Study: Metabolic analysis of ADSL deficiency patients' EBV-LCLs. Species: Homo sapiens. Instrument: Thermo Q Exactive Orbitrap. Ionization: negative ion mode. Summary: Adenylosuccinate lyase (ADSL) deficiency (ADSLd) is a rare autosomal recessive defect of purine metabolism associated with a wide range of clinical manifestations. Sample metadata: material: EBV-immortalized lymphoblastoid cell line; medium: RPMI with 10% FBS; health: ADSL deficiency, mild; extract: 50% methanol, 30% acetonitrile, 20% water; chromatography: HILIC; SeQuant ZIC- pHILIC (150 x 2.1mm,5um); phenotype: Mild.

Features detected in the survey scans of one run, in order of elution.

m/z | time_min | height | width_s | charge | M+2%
246.930 | 17.96 | 1.7e5 | 13 | - | -
82.974 | 17.96 | 1.7e5 | 9 | - | -
286.891 | 17.98 | 1.1e5 | 14 | - | -
364.874 | 18.00 | 4.0e5 | 18 | - | -
264.909 | 18.00 | 3.4e5 | 25 | - | -
436.845 | 18.00 | 2.8e5 | 14 | - | -
330.881 | 18.00 | 2.7e5 | 13 | - | -
188.948 | 18.00 | 2.3e5 | 8 | - | -
381.880 | 18.00 | 1.9e5 | 16 | - | -
417.857 | 18.00 | 1.8e5 | 14 | - | -
344.878 | 18.03 | 5.2e5 | 18 | - | -
190.944 | 18.03 | 4.9e5 | 19 | - | -
291.896 | 18.03 | 4.9e5 | 15 | - | -
738.758 | 18.03 | 3.1e5 | 13 | - | -
434.844 | 18.03 | 2.8e5 | 20 | - | -
208.954 | 18.03 | 2.7e5 | 23 | - | -
237.932 | 18.03 | 2.1e5 | 19 | - | -
747.789 | 18.03 | 1.7e5 | 11 | - | -
451.879 | 18.03 | 1.7e5 | 13 | - | -
144.981 | 18.03 | 1.3e5 | 11 | - | -
163.018 | 18.03 | 8.5e4 | 19 | - | -
372.894 | 18.03 | 7.4e4 | 11 | - | -
162.966 | 18.05 | 6.8e5 | 19 | - | -
328.880 | 18.05 | 5.5e5 | 25 | - | -
473.860 | 18.05 | 5.1e5 | 13 | - | -
325.904 | 18.05 | 4.2e5 | 9 | - | -
162.980 | 18.05 | 4.1e5 | 16 | - | -
188.930 | 18.05 | 3.5e5 | 19 | - | -
228.966 | 18.05 | 2.8e5 | 14 | - | -
124.983 | 18.05 | 2.5e5 | 20 | - | -
180.926 | 18.05 | 2.5e5 | 18 | - | -
524.870 | 18.05 | 2.4e5 | 6 | - | -
579.827 | 18.05 | 2.4e5 | 11 | - | -
81.015 | 18.05 | 2.3e5 | 25 | - | -
290.933 | 18.05 | 2.1e5 | 13 | - | -
155.071 | 18.05 | 1.9e5 | 5 | - | -
138.999 | 18.05 | 1.8e5 | 5 | - | -
480.854 | 18.05 | 1.7e5 | 15 | - | -
390.380 | 18.05 | 1.5e5 | 13 | - | -
294.955 | 18.05 | 8.4e4 | 9 | - | -
